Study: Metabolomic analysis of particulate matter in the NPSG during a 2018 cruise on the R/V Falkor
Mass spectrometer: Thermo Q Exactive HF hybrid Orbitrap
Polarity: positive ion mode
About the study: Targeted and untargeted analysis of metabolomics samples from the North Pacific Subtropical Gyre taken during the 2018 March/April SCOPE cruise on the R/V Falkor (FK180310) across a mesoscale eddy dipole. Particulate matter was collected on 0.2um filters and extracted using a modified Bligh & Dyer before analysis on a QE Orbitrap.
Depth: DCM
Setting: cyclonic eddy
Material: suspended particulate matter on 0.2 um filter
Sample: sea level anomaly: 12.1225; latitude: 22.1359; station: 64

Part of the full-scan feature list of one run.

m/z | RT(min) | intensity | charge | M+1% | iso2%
308.991 | 9.78 | 5.1e4 | - | - | -
111.069 | 9.79 | 2.4e5 | - | - | -
218.139 | 9.79 | 2.2e5 | - | - | -
110.072 | 9.79 | 2.0e5 | - | - | -
414.981 | 9.79 | 5.9e4 | - | - | -
397.972 | 9.79 | 5.6e4 | - | - | -
153.102 | 9.79 | 5.2e4 | - | - | -
231.983 | 9.81 | 2.8e5 | - | - | -
241.019 | 9.81 | 2.8e5 | - | - | -
227.018 | 9.81 | 2.4e5 | - | - | -
199.006 | 9.81 | 2.3e5 | - | - | -
206.103 | 9.81 | 1.8e5 | - | - | -
192.062 | 9.81 | 1.6e5 | - | - | -
156.077 | 9.81 | 1.2e5 | - | - | -
270.012 | 9.81 | 1.0e5 | - | - | -
232.984 | 9.81 | 8.2e4 | - | - | -
438.998 | 9.81 | 7.5e4 | - | - | -
140.067 | 9.81 | 7.3e4 | - | - | -
254.999 | 9.81 | 6.2e4 | - | - | -
394.007 | 9.81 | 5.1e4 | - | - | -
119.069 | 9.81 | 4.7e4 | - | - | -
100.113 | 9.81 | 4.4e4 | - | - | -
165.051 | 9.82 | 2.8e5 | - | - | -
179.054 | 9.82 | 1.5e5 | - | - | -
240.998 | 9.82 | 1.4e5 | - | - | -
271.008 | 9.82 | 1.1e5 | - | - | -
352.980 | 9.82 | 8.5e4 | - | - | -
250.111 | 9.82 | 6.9e4 | - | - | -
227.392 | 9.82 | 5.0e4 | - | - | -
184.075 | 9.82 | 4.9e4 | - | - | -
273.170 | 9.82 | 4.6e4 | - | - | -
190.957 | 9.84 | 6.7e4 | - | - | -
226.108 | 9.84 | 5.5e4 | - | - | -
398.969 | 9.84 | 4.6e4 | - | - | -
275.071 | 9.87 | 3.1e5 | - | - | -
314.997 | 9.87 | 1.9e5 | - | - | -
60.058 | 9.87 | 1.0e5 | - | - | -
498.951 | 9.87 | 6.6e4 | - | - | -
203.092 | 9.87 | 4.9e4 | - | - | -
165.064 | 9.88 | 1.7e5 | - | - | -
